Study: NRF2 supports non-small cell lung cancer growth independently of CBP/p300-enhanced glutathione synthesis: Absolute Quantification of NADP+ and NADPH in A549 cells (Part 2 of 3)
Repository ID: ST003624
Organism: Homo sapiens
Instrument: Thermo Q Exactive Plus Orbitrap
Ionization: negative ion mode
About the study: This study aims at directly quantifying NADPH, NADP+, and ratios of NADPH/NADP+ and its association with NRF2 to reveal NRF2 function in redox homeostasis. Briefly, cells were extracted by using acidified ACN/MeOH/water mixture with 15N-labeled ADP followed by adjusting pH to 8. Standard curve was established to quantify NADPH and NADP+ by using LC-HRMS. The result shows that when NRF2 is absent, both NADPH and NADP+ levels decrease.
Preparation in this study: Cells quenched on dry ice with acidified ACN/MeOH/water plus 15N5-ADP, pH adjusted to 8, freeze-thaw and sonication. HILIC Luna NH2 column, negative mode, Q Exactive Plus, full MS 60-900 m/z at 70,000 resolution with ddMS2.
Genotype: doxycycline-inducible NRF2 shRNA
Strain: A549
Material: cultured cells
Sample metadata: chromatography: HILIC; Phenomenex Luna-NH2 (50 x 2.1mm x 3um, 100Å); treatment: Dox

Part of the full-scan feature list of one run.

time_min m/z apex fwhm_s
9.33 76.970 3.1e5 2
9.33 366.058 2.0e5 228
9.37 61.018 1.9e6 3
9.38 60.017 1.7e6 3
9.38 155.947 1.6e6 3
9.38 141.013 2.2e5 2
9.38 172.952 8.6e4 5
9.39 60.017 1.6e6 1
9.40 61.018 1.8e6 1
9.40 127.002 1.9e6 2
9.41 173.958 1.1e6 5
9.41 76.970 3.2e5 4
9.41 376.045 3.0e5 202
9.41 60.017 1.8e6 1
9.41 175.043 1.4e6 3
9.41 172.951 8.9e4 13
9.42 127.002 2.0e6 3
9.42 155.947 1.7e6 3
9.42 154.954 1.1e5 13
9.43 60.017 1.9e6 2
9.43 61.018 1.9e6 1
9.43 83.025 1.9e5 8
9.44 94.981 1.1e6 4
9.44 76.970 2.8e5 2
9.46 154.942 1.1e5 4
9.46 61.018 1.9e6 2
9.46 132.982 3.8e5 3
9.47 127.002 1.9e6 2
9.47 172.951 8.0e4 6
9.48 60.017 1.8e6 3
9.48 61.018 1.9e6 4
9.49 94.981 1.1e6 3
9.49 132.982 4.1e5 3
9.49 250.695 9.4e4 80
9.50 76.970 3.0e5 3
9.51 127.002 1.9e6 4
9.51 60.017 1.8e6 4
9.51 175.043 1.5e6 5
9.51 142.021 1.4e6 2
9.51 173.958 1.1e6 14
9.53 76.970 2.8e5 1
9.54 61.018 1.8e6 2
9.54 172.951 8.8e4 10
9.56 60.017 1.6e6 1
9.56 76.970 2.9e5 4
9.57 132.982 4.0e5 8
9.57 175.043 1.5e6 5
9.59 61.018 1.8e6 2
9.60 142.021 1.4e6 3
9.63 60.017 1.5e6 1
9.65 60.017 1.9e6 3
9.65 73.030 4.0e5 41
9.65 175.043 1.5e6 3
9.65 154.942 1.3e5 13
9.65 172.951 8.3e4 7
9.67 175.043 1.5e6 11
9.67 132.982 4.0e5 10
9.68 155.947 1.7e6 8
9.68 94.981 1.1e6 3
9.69 61.018 1.9e6 2
9.70 61.018 1.9e6 8
9.72 154.943 1.0e5 4
9.73 173.958 1.0e6 2
9.73 60.017 1.8e6 3
9.74 155.947 1.5e6 3
9.74 61.018 1.8e6 1
9.74 60.017 1.6e6 1
9.74 94.981 1.1e6 2
9.74 76.970 3.4e5 7
9.76 127.002 1.9e6 3
9.76 83.025 2.1e5 19
9.77 142.021 1.4e6 8
9.78 173.958 1.1e6 2
9.78 61.021 6.3e4 4
9.79 155.947 1.6e6 2
9.79 76.970 2.7e5 2
9.80 172.951 8.9e4 10
9.81 155.947 1.6e6 3
9.82 61.018 1.9e6 4
9.82 61.989 9.9e5 36
9.83 172.088 2.0e6 3
9.83 127.002 1.9e6 5
9.83 173.958 1.1e6 3
9.85 154.942 1.2e5 10
9.85 78.959 6.0e4 31
9.86 60.017 1.9e6 6
9.86 76.970 2.9e5 3
9.87 127.002 1.9e6 2
9.87 142.021 1.4e6 7
9.87 173.958 1.1e6 3
9.88 61.018 1.9e6 1
9.88 60.017 1.7e6 3
9.88 172.951 8.2e4 12
9.90 155.947 1.5e6 2
9.90 127.002 2.0e6 2
9.90 172.088 2.0e6 2
9.90 83.025 1.9e5 5
9.91 60.017 1.9e6 3
9.91 61.989 9.7e5 3
9.91 68.996 1.2e5 134
